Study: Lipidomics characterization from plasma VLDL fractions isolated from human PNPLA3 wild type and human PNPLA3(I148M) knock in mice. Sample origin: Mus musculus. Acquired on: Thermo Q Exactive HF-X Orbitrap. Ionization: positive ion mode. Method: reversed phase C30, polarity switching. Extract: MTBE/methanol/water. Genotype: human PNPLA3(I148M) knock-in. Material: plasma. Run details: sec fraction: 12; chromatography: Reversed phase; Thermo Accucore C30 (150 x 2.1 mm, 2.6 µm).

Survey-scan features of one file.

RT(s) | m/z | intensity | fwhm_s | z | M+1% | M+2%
1275 | 225.454 | 2.6e5 | 6 | - | - | -
1275 | 453.325 | 2.3e5 | 17 | - | - | -
1275 | 276.119 | 2.3e5 | 54 | - | - | -
1275 | 217.120 | 2.2e5 | 24 | - | - | -
1275 | 378.321 | 2.0e5 | 21 | - | - | -
1275 | 327.178 | 2.0e5 | 23 | - | - | -
1275 | 243.181 | 1.9e5 | 5 | - | - | -
1275 | 309.203 | 1.6e5 | 24 | - | - | -
1276 | 577.518 | 3.9e5 | 6 | - | - | -
1276 | 796.740 | 3.4e5 | 4 | - | - | -
1276 | 993.782 | 3.0e5 | 4 | - | - | -
1276 | 214.180 | 2.3e5 | 124 | - | - | -
1276 | 915.816 | 2.2e5 | 3 | - | - | -
1277 | 859.762 | 2.4e5 | 5 | - | - | -
1277 | 270.142 | 2.3e5 | 90 | - | - | -
1277 | 365.192 | 1.6e5 | 40 | - | - | -
1277 | 313.198 | 1.6e5 | 18 | - | - | -
1277 | 997.856 | 3.0e5 | 4 | - | - | -
1277 | 452.358 | 2.3e5 | 7 | - | - | -
1277 | 466.376 | 2.1e5 | 10 | - | - | -
1278 | 787.680 | 2.2e5 | 7 | - | - | -
1278 | 453.399 | 1.8e5 | 6 | - | - | -
1278 | 221.176 | 1.7e5 | 19 | - | - | -
1279 | 301.162 | 2.2e5 | 56 | - | - | -
1279 | 337.234 | 2.1e5 | 89 | - | - | -
1279 | 432.238 | 2.0e5 | 23 | - | - | -
1279 | 295.213 | 2.0e5 | 68 | - | - | -
1279 | 266.197 | 1.8e5 | 19 | - | - | -
1281 | 432.281 | 1.8e5 | 26 | - | - | -
1281 | 227.070 | 1.7e5 | 16 | - | - | -
1281 | 286.237 | 1.6e5 | 8 | - | - | -
1282 | 323.182 | 1.9e5 | 14 | - | - | -
1282 | 213.171 | 1.6e5 | 8 | - | - | -
1282 | 222.135 | 1.6e5 | 19 | - | - | -
1282 | 281.159 | 1.5e5 | 16 | - | - | -
1282 | 341.193 | 1.4e5 | 6 | - | - | -
1282 | 276.157 | 1.3e5 | 9 | - | - | -
1283 | 976.833 | 3.3e5 | 5 | 1 | 65 | -
1283 | 540.448 | 2.5e5 | 136 | - | - | -
1283 | 212.159 | 1.7e5 | 20 | - | - | -
1283 | 735.638 | 1.5e5 | 7 | - | - | -
1284 | 728.618 | 2.7e5 | 3 | - | - | -
1284 | 686.440 | 2.2e5 | 20 | - | - | -
1284 | 367.336 | 2.0e5 | 5 | - | - | -
1284 | 251.125 | 1.6e5 | 18 | - | - | -
1284 | 254.161 | 1.3e5 | 7 | - | - | -
1285 | 867.743 | 1.8e5 | 4 | - | - | -
1285 | 211.144 | 1.4e5 | 4 | - | - | -
1285 | 224.150 | 1.3e5 | 6 | - | - | -
1285 | 311.256 | 1.8e5 | 8 | - | - | -
1285 | 311.145 | 1.6e5 | 19 | - | - | -
1285 | 360.324 | 1.6e5 | 12 | - | - | -
1285 | 381.340 | 1.4e5 | 14 | - | - | -
1286 | 1007.864 | 3.3e5 | 90 | - | - | -
1286 | 837.775 | 3.0e5 | 13 | - | - | -
1286 | 766.718 | 2.9e5 | 90 | - | - | -
1287 | 680.579 | 3.6e5 | 90 | - | - | -
1287 | 220.106 | 1.6e5 | 13 | - | - | -
1287 | 272.186 | 1.5e5 | 12 | - | - | -
1287 | 267.157 | 1.4e5 | 27 | - | - | -
1287 | 304.121 | 1.3e5 | 5 | - | - | -
1288 | 685.436 | 3.9e5 | 85 | - | - | -
1288 | 914.818 | 3.2e5 | 8 | 1 | 66 | -
1288 | 799.650 | 1.9e5 | 4 | - | - | -
1288 | 297.167 | 1.9e5 | 23 | - | - | -
1288 | 255.145 | 1.8e5 | 20 | - | - | -
1289 | 916.831 | 2.4e5 | 11 | - | - | -
1289 | 744.674 | 2.2e5 | 25 | - | - | -
1289 | 549.537 | 1.8e5 | 10 | - | - | -
1289 | 271.176 | 1.8e5 | 15 | - | - | -
1289 | 273.131 | 1.7e5 | 5 | - | - | -
1289 | 739.600 | 1.6e5 | 8 | - | - | -
1289 | 496.385 | 1.6e5 | 8 | - | - | -
1289 | 267.144 | 1.3e5 | 4 | - | - | -
1289 | 757.694 | 1.2e5 | 9 | - | - | -
1290 | 810.755 | 3.1e5 | 6 | - | - | -
1290 | 893.758 | 2.2e5 | 6 | - | - | -
1291 | 415.303 | 2.8e5 | 91 | - | - | -
1291 | 369.298 | 2.2e5 | 91 | - | - | -
1291 | 421.352 | 2.0e5 | 55 | - | - | -
1291 | 725.689 | 1.6e5 | 10 | - | - | -
1291 | 263.187 | 1.4e5 | 12 | - | - | -
1292 | 617.635 | 3.0e5 | 68 | - | - | -
1292 | 235.130 | 1.9e5 | 18 | - | - | -
1292 | 320.256 | 1.6e5 | 19 | - | - | -
1292 | 591.565 | 1.6e5 | 18 | - | - | -
1292 | 524.367 | 1.5e5 | 13 | - | - | -
1293 | 283.224 | 3.2e5 | 91 | - | - | -
1293 | 356.285 | 2.2e5 | 19 | - | - | -
1293 | 409.198 | 2.0e5 | 16 | - | - | -
1293 | 325.260 | 1.4e5 | 12 | - | - | -
1293 | 859.762 | 1.3e5 | 5 | - | - | -
1293 | 266.223 | 1.3e5 | 11 | - | - | -
1293 | 257.161 | 1.8e5 | 18 | - | - | -
1294 | 301.126 | 1.7e5 | 23 | - | - | -
1294 | 563.534 | 1.6e5 | 8 | - | - | -
1294 | 286.238 | 1.5e5 | 4 | - | - | -
1294 | 420.332 | 1.3e5 | 12 | - | - | -
1295 | 931.773 | 2.2e5 | 6 | - | - | -
1295 | 231.120 | 1.9e5 | 58 | - | - | -
1295 | 815.716 | 1.8e5 | 12 | - | - | -
1295 | 343.245 | 1.7e5 | 26 | - | - | -
1295 | 228.146 | 1.5e5 | 17 | - | - | -
1296 | 344.176 | 3.4e5 | 88 | - | - | -
1296 | 283.187 | 1.8e5 | 49 | - | - | -
1296 | 745.756 | 1.6e5 | 11 | - | - | -
1296 | 702.537 | 1.5e5 | 12 | - | - | -
1296 | 392.288 | 1.4e5 | 12 | - | - | -
1296 | 339.214 | 1.4e5 | 18 | - | - | -
1296 | 801.495 | 1.2e5 | 16 | - | - | -
1297 | 248.045 | 3.1e5 | 287 | - | - | -
1297 | 308.243 | 2.2e5 | 97 | - | - | -
1297 | 408.332 | 2.1e5 | 21 | - | - | -
1297 | 923.746 | 2.1e5 | 4 | - | - | -
1297 | 312.202 | 1.7e5 | 18 | - | - | -
1297 | 336.202 | 1.6e5 | 10 | - | - | -
1297 | 225.700 | 1.6e5 | 10 | - | - | -
1298 | 932.829 | 3.5e5 | 5 | 1 | 74 | -
1298 | 791.690 | 2.0e5 | 7 | - | - | -
1298 | 325.198 | 1.8e5 | 21 | - | - | -
1298 | 1071.940 | 1.7e5 | 10 | - | - | -
1298 | 225.706 | 1.7e5 | 8 | - | - | -
1298 | 339.178 | 1.5e5 | 22 | - | - | -
1298 | 241.070 | 1.4e5 | 17 | - | - | -
1299 | 219.446 | 3.7e5 | 5 | - | - | -
1299 | 244.166 | 3.4e5 | 192 | - | - | -
1299 | 919.845 | 2.9e5 | 5 | - | - | -
1299 | 219.453 | 2.9e5 | 3 | - | - | -
1299 | 224.872 | 2.7e5 | 16 | - | - | -
1299 | 261.066 | 2.4e5 | 91 | - | - | -
1299 | 332.149 | 2.3e5 | 58 | - | - | -
1299 | 385.293 | 2.2e5 | 88 | - | - | -
1299 | 207.149 | 2.1e5 | 30 | - | - | -
1299 | 561.572 | 1.9e5 | 11 | - | - | -
1299 | 419.315 | 1.9e5 | 59 | - | - | -
1299 | 338.217 | 1.7e5 | 26 | - | - | -
1299 | 240.145 | 1.7e5 | 25 | - | - | -
1299 | 257.136 | 1.5e5 | 21 | - | - | -
1299 | 242.125 | 1.5e5 | 5 | - | - | -
1299 | 239.104 | 1.4e5 | 6 | - | - | -
1300 | 997.813 | 3.3e5 | 6 | - | - | -
1300 | 331.209 | 2.0e5 | 84 | - | - | -
1300 | 224.869 | 1.9e5 | 10 | - | - | -
1300 | 584.474 | 1.8e5 | 32 | - | - | -
1300 | 252.181 | 1.5e5 | 31 | - | - | -
1300 | 270.156 | 1.3e5 | 12 | - | - | -
1300 | 999.871 | 3.1e5 | 7 | - | - | -
1300 | 210.085 | 1.8e5 | 84 | - | - | -
1300 | 453.325 | 1.8e5 | 81 | - | - | -
1300 | 278.160 | 1.7e5 | 24 | - | - | -
1300 | 254.161 | 1.4e5 | 12 | - | - | -
1300 | 263.187 | 1.4e5 | 4 | - | - | -
1301 | 204.124 | 1.8e5 | 16 | - | - | -
1301 | 341.157 | 1.8e5 | 42 | - | - | -
1301 | 327.202 | 1.4e5 | 6 | - | - | -
1302 | 1070.060 | 1.4e5 | 9 | - | - | -
1303 | 262.050 | 2.1e5 | 11 | - | - | -
1303 | 323.145 | 2.0e5 | 38 | - | - | -
1303 | 221.101 | 2.0e5 | 65 | - | - | -
1303 | 214.180 | 1.8e5 | 19 | - | - | -
1303 | 277.202 | 1.6e5 | 30 | - | - | -
1303 | 323.182 | 1.5e5 | 15 | - | - | -
1303 | 213.171 | 1.5e5 | 11 | - | - | -
1303 | 440.314 | 1.4e5 | 12 | - | - | -
1304 | 744.675 | 2.3e5 | 61 | - | - | -
1304 | 689.693 | 2.2e5 | 83 | - | - | -
1304 | 483.272 | 2.1e5 | 83 | - | - | -
1304 | 714.619 | 1.8e5 | 4 | - | - | -
1304 | 430.364 | 1.6e5 | 10 | - | - | -
1304 | 765.720 | 1.6e5 | 19 | - | - | -
1304 | 466.376 | 1.5e5 | 10 | - | - | -
1304 | 309.203 | 1.4e5 | 13 | - | - | -
1304 | 384.347 | 1.3e5 | 6 | - | - | -
1305 | 829.727 | 3.7e5 | 5 | 1 | 43 | -
1305 | 469.393 | 2.1e5 | 27 | - | - | -
1305 | 372.280 | 1.9e5 | 40 | - | - | -
1305 | 227.070 | 1.6e5 | 8 | - | - | -
1305 | 364.305 | 1.5e5 | 6 | - | - | -
1306 | 705.591 | 2.5e5 | 87 | - | - | -
1306 | 549.537 | 1.6e5 | 6 | - | - | -
1307 | 207.085 | 3.2e5 | 183 | - | - | -
1307 | 320.256 | 2.0e5 | 20 | - | - | -
1307 | 563.534 | 1.8e5 | 55 | - | - | -
1307 | 222.135 | 1.6e5 | 12 | - | - | -
1307 | 343.246 | 1.4e5 | 10 | - | - | -
1308 | 686.440 | 2.0e5 | 62 | - | - | -
1308 | 235.130 | 1.8e5 | 26 | - | - | -
1308 | 327.178 | 1.7e5 | 23 | - | - | -
1308 | 216.159 | 1.3e5 | 9 | - | - | -
1308 | 210.098 | 1.3e5 | 13 | - | - | -
1309 | 675.659 | 2.2e5 | 16 | - | - | -
1309 | 291.254 | 1.8e5 | 33 | - | - | -
1309 | 730.660 | 1.4e5 | 5 | - | - | -
1309 | 357.152 | 1.2e5 | 10 | - | - | -
1310 | 571.462 | 1.8e5 | 25 | - | - | -
1310 | 301.126 | 1.8e5 | 7 | - | - | -
1310 | 220.106 | 1.6e5 | 26 | - | - | -
1310 | 429.319 | 1.5e5 | 4 | - | - | -
1310 | 368.316 | 1.2e5 | 8 | - | - | -
1310 | 352.245 | 1.0e5 | 9 | - | - | -
1311 | 989.863 | 2.9e5 | 91 | - | - | -
1311 | 432.238 | 1.7e5 | 15 | - | - | -
1311 | 335.978 | 1.6e5 | 20 | - | - | -
1311 | 212.176 | 1.6e5 | 23 | - | - | -
1311 | 791.690 | 1.5e5 | 10 | - | - | -
1311 | 278.160 | 1.4e5 | 10 | - | - | -
1311 | 270.156 | 1.3e5 | 12 | - | - | -
1311 | 513.419 | 1.3e5 | 13 | - | - | -
1312 | 735.638 | 1.8e5 | 34 | - | - | -
1312 | 251.125 | 1.1e5 | 4 | - | - | -
1313 | 329.194 | 2.2e5 | 63 | - | - | -
1313 | 229.105 | 2.0e5 | 10 | - | - | -
1313 | 311.256 | 1.7e5 | 32 | - | - | -
1313 | 745.756 | 1.6e5 | 11 | - | - | -
1313 | 257.114 | 1.4e5 | 4 | - | - | -
1313 | 702.537 | 1.3e5 | 7 | - | - | -
1313 | 313.198 | 1.3e5 | 18 | - | - | -
1313 | 499.404 | 1.2e5 | 11 | - | - | -
1314 | 978.849 | 1.6e5 | 4 | - | - | -
1314 | 271.176 | 1.4e5 | 4 | - | - | -
1314 | 447.345 | 1.4e5 | 8 | - | - | -
1314 | 371.102 | 1.2e5 | 9 | - | - | -
1314 | 751.633 | 2.2e5 | 84 | - | - | -
1314 | 646.670 | 1.7e5 | 10 | - | - | -
1314 | 414.270 | 1.4e5 | 18 | - | - | -
1314 | 321.167 | 1.2e5 | 7 | - | - | -
1315 | 787.687 | 1.8e5 | 21 | - | - | -
1315 | 547.289 | 1.3e5 | 27 | - | - | -
1316 | 918.847 | 2.1e5 | 6 | - | - | -
1316 | 969.891 | 1.5e5 | 8 | - | - | -
1316 | 211.169 | 1.2e5 | 7 | - | - | -
1317 | 916.834 | 3.1e5 | 14 | 1 | 70 | -
1317 | 313.117 | 2.6e5 | 86 | - | - | -
1317 | 860.808 | 2.6e5 | 5 | - | - | -
1317 | 952.834 | 2.0e5 | 3 | - | - | -
1317 | 691.615 | 1.7e5 | 3 | - | - | -
1317 | 325.260 | 1.5e5 | 26 | - | - | -
1317 | 329.157 | 1.3e5 | 18 | - | - | -
1317 | 273.131 | 1.3e5 | 12 | - | - | -
1317 | 357.152 | 1.1e5 | 4 | - | - | -
1317 | 535.503 | 1.1e5 | 9 | - | - | -
1318 | 263.223 | 1.2e5 | 6 | - | - | -
1319 | 838.787 | 2.9e5 | 4 | 1 | 64 | -
1319 | 457.277 | 2.1e5 | 83 | - | - | -
1319 | 453.398 | 1.6e5 | 25 | - | - | -
1319 | 341.193 | 1.5e5 | 11 | - | - | -
1319 | 257.136 | 1.5e5 | 10 | - | - | -
1319 | 360.324 | 1.4e5 | 10 | - | - | -
1320 | 834.792 | 3.5e5 | 6 | 1 | 59 | -
1320 | 275.147 | 1.5e5 | 15 | - | - | -
1320 | 830.710 | 1.3e5 | 27 | - | - | -
1320 | 801.495 | 1.2e5 | 18 | - | - | -
1321 | 954.849 | 3.7e5 | 6 | 1 | 62 | -
1321 | 859.762 | 1.5e5 | 7 | - | - | -
1321 | 524.368 | 1.4e5 | 7 | - | - | -
1321 | 288.130 | 1.4e5 | 34 | - | - | -
1321 | 295.151 | 1.3e5 | 10 | - | - | -
1321 | 647.627 | 1.3e5 | 5 | - | - | -
1321 | 252.181 | 1.3e5 | 21 | - | - | -
1321 | 218.108 | 1.1e5 | 5 | - | - | -
1321 | 287.147 | 2.5e5 | 84 | - | - | -
1321 | 309.204 | 1.7e5 | 7 | - | - | -
1321 | 297.167 | 1.4e5 | 25 | - | - | -
1321 | 409.372 | 1.3e5 | 7 | - | - | -
1322 | 222.135 | 1.7e5 | 21 | - | - | -
1322 | 339.214 | 1.1e5 | 11 | - | - | -
1323 | 365.192 | 1.5e5 | 21 | - | - | -
1324 | 393.333 | 3.5e5 | 275 | - | - | -
1324 | 975.870 | 3.4e5 | 7 | 1 | 67 | -
1324 | 213.087 | 2.1e5 | 51 | - | - | -
1324 | 286.238 | 1.9e5 | 48 | - | - | -
1324 | 432.238 | 1.8e5 | 41 | - | - | -
1324 | 304.121 | 1.6e5 | 19 | - | - | -
1324 | 341.230 | 1.5e5 | 27 | - | - | -
1324 | 589.604 | 1.4e5 | 25 | - | - | -
1324 | 1001.892 | 1.3e5 | 8 | - | - | -
1325 | 928.833 | 3.0e5 | 5 | 1 | 65 | -
1325 | 477.478 | 1.6e5 | 35 | - | - | -
1325 | 263.187 | 1.3e5 | 16 | - | - | -
1325 | 354.285 | 1.3e5 | 20 | - | - | -
1325 | 269.136 | 1.1e5 | 5 | - | - | -
1326 | 990.866 | 2.2e5 | 61 | - | - | -
1326 | 240.145 | 1.5e5 | 22 | - | - | -
1327 | 272.186 | 1.4e5 | 9 | - | - | -
1328 | 883.773 | 3.6e5 | 7 | 1 | 68 | -
1328 | 949.855 | 2.8e5 | 5 | 1 | 55 | -
1328 | 1071.940 | 1.8e5 | 71 | - | - | -
1328 | 757.694 | 1.5e5 | 7 | - | - | -
1328 | 229.105 | 1.5e5 | 34 | - | - | -
1328 | 801.494 | 1.3e5 | 10 | - | - | -
1328 | 226.155 | 1.0e5 | 5 | - | - | -
1329 | 645.666 | 3.0e5 | 55 | - | - | -
1329 | 266.173 | 2.9e5 | 88 | - | - | -
1329 | 444.324 | 2.0e5 | 84 | - | - | -
1329 | 222.171 | 1.4e5 | 8 | - | - | -
1329 | 267.144 | 1.3e5 | 26 | - | - | -
1329 | 230.175 | 1.3e5 | 5 | - | - | -
1329 | 910.826 | 2.4e5 | 3 | 1 | 91 | -
1329 | 787.688 | 2.0e5 | 11 | - | - | -
1329 | 408.332 | 1.9e5 | 17 | - | - | -
1329 | 372.280 | 1.6e5 | 42 | - | - | -
1329 | 263.082 | 1.6e5 | 21 | - | - | -
1329 | 791.690 | 1.6e5 | 14 | - | - | -
1329 | 278.160 | 1.4e5 | 10 | - | - | -
1329 | 1126.123 | 1.3e5 | 5 | - | - | -
1329 | 458.340 | 1.3e5 | 10 | - | - | -
1330 | 321.264 | 2.0e5 | 58 | - | - | -
1330 | 245.136 | 1.5e5 | 17 | - | - | -
1330 | 216.160 | 1.2e5 | 11 | - | - | -
1331 | 443.334 | 3.0e5 | 88 | - | - | -
1331 | 243.157 | 1.7e5 | 66 | - | - | -
1331 | 309.203 | 1.3e5 | 6 | - | - | -
1332 | 277.202 | 1.6e5 | 11 | - | - | -
1332 | 212.159 | 1.0e5 | 9 | - | - | -
1333 | 859.762 | 1.8e5 | 22 | - | - | -
1333 | 524.367 | 1.7e5 | 32 | - | - | -
1333 | 243.019 | 1.2e5 | 5 | - | - | -
1334 | 248.112 | 1.6e5 | 33 | - | - | -
1335 | 918.849 | 2.2e5 | 7 | - | - | -
1335 | 311.256 | 1.8e5 | 11 | - | - | -
1336 | 360.324 | 1.9e5 | 37 | - | - | -
1336 | 740.578 | 1.7e5 | 38 | - | - | -
1336 | 213.171 | 1.2e5 | 5 | - | - | -
1336 | 1155.154 | 1.1e5 | 9 | - | - | -
1337 | 221.176 | 2.1e5 | 68 | - | - | -
1337 | 440.314 | 1.7e5 | 40 | - | - | -
1337 | 209.165 | 1.6e5 | 56 | - | - | -
1337 | 311.183 | 1.6e5 | 31 | - | - | -
1337 | 294.952 | 1.1e5 | 8 | - | - | -
1337 | 765.720 | 2.0e5 | 46 | - | - | -
1337 | 740.702 | 1.8e5 | 61 | - | - | -
1337 | 956.865 | 1.7e5 | 5 | - | - | -
1337 | 225.207 | 1.5e5 | 14 | - | - | -
1337 | 876.760 | 1.1e5 | 8 | - | - | -
1338 | 746.660 | 2.9e5 | 169 | - | - | -
1338 | 430.364 | 1.8e5 | 48 | - | - | -
1338 | 204.124 | 1.7e5 | 20 | - | - | -
1338 | 689.644 | 1.4e5 | 4 | - | - | -
1338 | 215.139 | 1.3e5 | 8 | - | - | -
1338 | 339.250 | 1.3e5 | 13 | - | - | -
1338 | 329.245 | 1.2e5 | 7 | - | - | -
1339 | 892.834 | 3.3e5 | 6 | 1 | 64 | -
1339 | 571.462 | 1.8e5 | 32 | - | - | -
1339 | 945.868 | 1.4e5 | 6 | - | - | -
1339 | 264.181 | 1.3e5 | 9 | - | - | -
1339 | 365.155 | 1.3e5 | 14 | - | - | -
1339 | 216.146 | 1.3e5 | 10 | - | - | -
1340 | 836.808 | 1.9e5 | 5 | - | - | -
1340 | 279.144 | 1.9e5 | 44 | - | - | -
1340 | 453.398 | 1.8e5 | 31 | - | - | -
1341 | 551.241 | 2.8e5 | 87 | - | - | -
1341 | 384.347 | 1.9e5 | 48 | - | - | -
1341 | 912.778 | 1.8e5 | 3 | - | - | -
1342 | 673.697 | 2.2e5 | 97 | - | - | -
1342 | 291.254 | 1.6e5 | 27 | - | - | -
1342 | 791.690 | 1.6e5 | 20 | - | - | -
1342 | 329.157 | 1.5e5 | 12 | - | - | -
1342 | 275.147 | 1.4e5 | 7 | - | - | -
1342 | 211.169 | 1.3e5 | 5 | - | - | -
1342 | 310.310 | 1.2e5 | 7 | - | - | -
1344 | 958.880 | 3.9e5 | 6 | 1 | 83 | -
1344 | 390.298 | 2.6e5 | 90 | - | - | -
1344 | 248.187 | 2.5e5 | 222 | - | - | -
1344 | 231.120 | 1.8e5 | 9 | - | - | -
1344 | 257.136 | 1.6e5 | 24 | - | - | -
1344 | 565.538 | 1.3e5 | 8 | - | - | -
1344 | 745.755 | 1.9e5 | 40 | - | - | -
1344 | 378.321 | 1.8e5 | 61 | - | - | -
1344 | 1049.131 | 1.6e5 | 18 | - | - | -
1344 | 414.270 | 1.3e5 | 31 | - | - | -
1344 | 216.159 | 1.0e5 | 8 | - | - | -
1345 | 227.100 | 3.7e5 | 88 | - | - | -
1345 | 918.849 | 1.7e5 | 4 | - | - | -
1345 | 213.087 | 1.6e5 | 6 | - | - | -
1345 | 773.786 | 1.5e5 | 16 | - | - | -
1345 | 208.154 | 1.5e5 | 5 | - | - | -
1345 | 205.075 | 1.5e5 | 7 | - | - | -
1345 | 361.034 | 1.3e5 | 9 | - | - | -
1346 | 437.193 | 3.0e5 | 89 | - | - | -
1346 | 265.127 | 2.6e5 | 76 | - | - | -
1346 | 757.693 | 1.6e5 | 24 | - | - | -
1346 | 261.196 | 1.5e5 | 19 | - | - | -
1346 | 248.112 | 1.4e5 | 15 | - | - | -
1346 | 251.125 | 1.2e5 | 8 | - | - | -
1347 | 968.884 | 3.0e5 | 170 | - | - | -
1347 | 496.385 | 2.1e5 | 44 | - | - | -
1347 | 425.287 | 1.9e5 | 62 | - | - | -
1347 | 407.335 | 1.6e5 | 68 | - | - | -
1347 | 310.112 | 1.6e5 | 19 | - | - | -
1347 | 577.569 | 1.4e5 | 13 | - | - | -
1347 | 371.102 | 1.4e5 | 9 | - | - | -
1347 | 322.272 | 1.3e5 | 8 | - | - | -
1348 | 1021.099 | 1.9e5 | 40 | - | - | -
1348 | 329.194 | 1.7e5 | 17 | - | - | -
1349 | 1098.090 | 2.5e5 | 40 | - | - | -
1349 | 829.799 | 1.9e5 | 49 | - | - | -
1349 | 301.126 | 1.9e5 | 33 | - | - | -
1349 | 1127.124 | 1.5e5 | 6 | - | - | -
1349 | 283.187 | 1.4e5 | 12 | - | - | -
1349 | 757.792 | 1.3e5 | 11 | - | - | -
